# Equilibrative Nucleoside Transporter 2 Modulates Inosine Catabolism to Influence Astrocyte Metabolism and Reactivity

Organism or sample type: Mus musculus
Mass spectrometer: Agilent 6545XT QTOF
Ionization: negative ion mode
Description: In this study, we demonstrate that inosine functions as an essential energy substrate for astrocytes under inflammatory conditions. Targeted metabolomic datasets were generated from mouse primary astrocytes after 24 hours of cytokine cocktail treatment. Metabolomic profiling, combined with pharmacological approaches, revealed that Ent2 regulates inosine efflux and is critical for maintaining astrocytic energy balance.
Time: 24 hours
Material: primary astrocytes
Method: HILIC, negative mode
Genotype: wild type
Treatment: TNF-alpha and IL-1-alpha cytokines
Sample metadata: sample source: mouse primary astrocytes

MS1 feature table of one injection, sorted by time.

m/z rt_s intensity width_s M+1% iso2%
622.8 702 3.5e2 26 - -
617.6 702 2.9e2 7 - -
467.5 704 3.5e2 8 - -
474.7 704 2.7e2 4 - -
456.3 704 3.6e2 5 - -
382.1 705 3.6e2 7 - -
282.7 705 3.5e2 21 - -
545.1 705 3.5e2 10 - -
445.1 706 3.6e2 20 - -
411.1 707 2.8e2 3 - -
352.4 708 2.9e2 3 - -
156.9 710 3.0e2 6 - -
404.1 710 2.9e2 3 - -
457.1 710 2.7e2 8 - -
62.0 712 3.7e2 3 - -
255.2 713 2.8e2 5 - -
272.5 713 3.6e2 4 - -
373.1 714 3.3e2 3 - -
79.0 715 3.4e2 7 - -
419.1 715 2.7e2 3 - -
460.1 717 2.7e2 6 - -
490.1 717 3.8e2 5 - -
62.0 718 2.4e2 5 - -
79.0 722 2.6e2 4 - -
550.1 722 3.2e2 2 - -
419.1 722 2.7e2 2 - -
451.9 726 3.0e2 5 - -
550.1 726 2.6e2 6 - -
99.0 728 2.4e2 4 - -
456.1 731 3.3e2 8 - -
544.8 732 3.1e2 3 - -
484.4 733 2.9e2 6 - -
174.0 735 3.0e2 9 - -
544.8 737 3.5e2 5 - -
77.0 738 3.1e2 8 - -
617.4 740 3.0e2 3 - -
469.4 741 3.4e2 4 - -
467.3 744 3.0e2 11 - -
436.1 745 3.4e2 8 - -
468.7 746 3.0e2 6 - -
484.4 746 2.8e2 6 - -
489.1 748 2.7e2 5 - -
78.9 749 3.6e2 21 - -
617.1 750 3.4e2 12 - -
73.0 750 3.5e2 13 - -
462.5 750 2.9e2 4 - -
272.1 751 2.7e2 4 - -
469.1 752 2.6e2 5 - -
69.0 755 2.5e2 3 - -
462.8 758 3.5e2 11 - -
283.3 761 3.2e2 10 - -
469.1 762 3.2e2 6 - -
69.0 769 3.5e2 5 - -
477.4 769 3.3e2 4 - -
85.0 769 2.8e2 4 - -
489.4 770 2.7e2 5 - -
283.3 797 3.4e2 19 - -
69.0 798 2.9e2 3 - -
78.9 804 3.4e2 6 - -
478.1 805 3.7e2 11 - -
416.1 806 2.8e2 8 - -
483.7 808 2.9e2 4 - -
78.9 812 3.3e2 3 - -
416.1 813 2.6e2 7 - -
157.0 816 3.3e2 8 - -
283.3 816 2.9e2 5 - -
69.0 818 3.2e2 8 - -
189.0 819 3.6e2 5 - -
417.1 822 3.3e2 3 - -
283.3 829 3.3e2 7 - -
189.0 832 2.6e2 6 - -
80.9 832 2.6e2 4 - -
283.3 837 3.2e2 8 - -
69.0 837 3.2e2 9 - -
113.0 837 2.9e2 5 - -
80.9 838 2.7e2 5 - -
69.0 845 2.7e2 2 - -
157.0 846 3.6e2 21 - -
83.0 846 2.8e2 9 - -
147.0 847 3.0e2 3 - -
69.0 856 3.2e2 3 - -
117.0 856 2.9e2 4 - -
283.3 857 3.1e2 7 - -
113.0 860 2.9e2 2 - -
69.0 864 3.8e2 7 - -
121.0 876 3.3e2 6 - -
283.3 877 3.1e2 3 - -
173.0 882 2.6e2 4 - -
121.0 886 2.5e2 4 - -
69.0 887 3.1e2 4 - -
69.0 894 3.4e2 4 - -
283.3 894 2.8e2 16 - -
69.0 901 3.3e2 7 - -
173.0 903 3.0e2 6 - -
121.0 908 3.4e2 9 - -
283.3 908 3.4e2 6 - -
69.0 908 3.1e2 5 - -
117.0 912 2.5e2 5 - -
173.0 913 3.1e2 15 - -
234.0 914 3.5e2 22 - -
283.3 930 2.8e2 9 - -
69.0 932 3.0e2 6 - -
87.0 945 2.9e2 5 - -
283.3 946 3.1e2 14 - -
136.9 955 2.5e2 3 - -
69.0 956 3.6e2 17 - -
